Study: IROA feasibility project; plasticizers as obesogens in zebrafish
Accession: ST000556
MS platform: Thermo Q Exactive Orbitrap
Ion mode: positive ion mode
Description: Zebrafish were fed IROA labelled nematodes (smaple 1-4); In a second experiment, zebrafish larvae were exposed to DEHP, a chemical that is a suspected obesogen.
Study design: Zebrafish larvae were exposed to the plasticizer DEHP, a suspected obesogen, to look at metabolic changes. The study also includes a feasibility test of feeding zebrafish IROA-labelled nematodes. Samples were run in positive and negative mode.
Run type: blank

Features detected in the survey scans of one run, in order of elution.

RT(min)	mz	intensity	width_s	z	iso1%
0.59	97.534	6.0e4	6	-	-
0.59	176.980	4.8e4	3	-	-
0.59	82.023	4.2e4	7	-	-
0.59	83.037	3.4e4	7	-	-
0.59	98.014	3.3e4	3	-	-
0.59	112.006	2.8e4	4	-	-
0.59	80.992	2.2e4	3	-	-
0.59	151.950	1.1e5	3	-	-
0.59	173.030	8.8e4	3	-	-
0.59	163.045	6.5e4	3	-	-
0.59	181.988	4.1e4	3	-	-
0.59	233.967	3.9e4	3	-	-
0.59	140.029	2.7e4	3	-	-
0.59	210.950	2.3e4	3	-	-
0.59	111.009	2.3e4	5	-	-
0.59	114.497	2.2e4	4	-	-
0.59	164.030	2.1e4	3	-	-
0.59	103.061	2.0e4	7	-	-
0.59	181.100	1.7e4	2	-	-
0.59	99.003	1.3e5	3	-	-
0.59	118.984	1.2e5	3	-	-
0.59	104.008	1.1e5	3	-	-
0.59	190.979	1.1e5	3	1	8
0.59	140.961	9.0e4	3	-	-
0.59	167.963	8.0e4	3	-	-
0.59	153.948	7.7e4	2	-	-
0.59	169.960	5.2e4	3	-	-
0.59	194.975	4.6e4	2	-	-
0.59	158.972	4.5e4	4	-	-
0.59	107.476	4.2e4	3	-	-
0.59	199.997	3.9e4	3	-	-
0.59	98.471	3.3e4	2	-	-
0.59	182.902	2.9e4	3	-	-
0.59	130.492	2.7e4	3	-	-
0.59	214.916	2.7e4	31	-	-
0.59	99.505	2.5e4	35	-	-
0.59	136.994	2.4e4	3	-	-
0.59	121.035	2.1e4	2	-	-
0.59	83.517	1.9e4	2	-	-
0.59	117.980	1.7e4	5	-	-
0.59	151.994	1.7e4	4	-	-
0.59	168.024	1.6e4	2	-	-
0.60	126.990	1.1e5	18	-	-
0.60	177.957	6.6e4	21	-	-
0.60	90.504	5.3e4	6	-	-
0.60	153.033	4.5e4	4	-	-
0.60	109.979	4.3e4	3	-	-
0.60	90.550	4.2e4	5	-	-
0.60	171.959	3.6e4	3	-	-
0.60	96.526	3.4e4	7	-	-
0.60	232.928	2.7e4	30	-	-
0.60	118.484	2.1e4	3	-	-
0.60	88.953	1.6e4	6	-	-
0.60	139.497	4.8e4	3	-	-
0.60	127.489	3.4e4	3	-	-
0.60	94.521	2.5e4	6	-	-
0.60	116.481	2.3e4	3	-	-
0.60	126.489	2.2e4	3	-	-
0.60	92.024	1.7e4	5	-	-
0.61	215.981	1.9e4	9	-	-
0.61	91.529	1.7e4	6	-	-
0.61	102.989	1.6e4	3	-	-
0.61	72.009	2.0e4	5	-	-
0.63	133.097	2.5e4	3	-	-
0.64	147.030	2.1e4	7	-	-
0.64	124.015	3.3e4	5	-	-
0.64	164.930	2.9e4	2	-	-
0.64	122.924	2.9e4	349	-	-
0.65	288.921	9.2e4	2	1	9
0.65	120.966	7.9e4	3	-	-
0.65	142.948	5.2e4	2	-	-
0.65	124.037	5.2e4	4	-	-
0.65	134.966	4.4e4	2	-	-
0.65	80.948	3.8e4	2	-	-
0.65	294.939	3.8e4	1	-	-
0.65	216.922	3.6e4	2	-	-
0.65	156.948	3.2e4	2	-	-
0.65	362.925	2.8e4	1	-	-
0.65	304.894	2.2e4	2	-	-
0.65	430.912	2.1e4	1	-	-
0.65	121.037	2.1e4	4	-	-
0.65	193.974	2.0e4	3	-	-
0.65	282.905	1.6e4	3	-	-
0.65	170.957	8.2e4	3	-	-
0.65	242.925	5.2e4	2	-	-
0.65	106.950	3.9e4	2	-	-
0.65	236.907	2.8e4	2	-	-
0.65	356.909	2.8e4	2	-	-
0.65	125.032	2.4e4	15	-	-
0.65	174.938	1.9e4	3	-	-
0.66	96.042	2.7e4	3	-	-
0.66	193.131	2.6e4	3	-	-
0.68	103.061	1.9e4	1	-	-
0.69	106.050	6.3e4	2	-	-
0.69	99.558	2.6e4	57	-	-
0.69	142.959	2.2e4	2	-	-
0.69	195.958	1.7e4	3	-	-
0.69	176.981	4.7e4	3	-	-
0.69	236.938	4.5e4	3	-	-
0.69	194.944	3.3e4	2	-	-
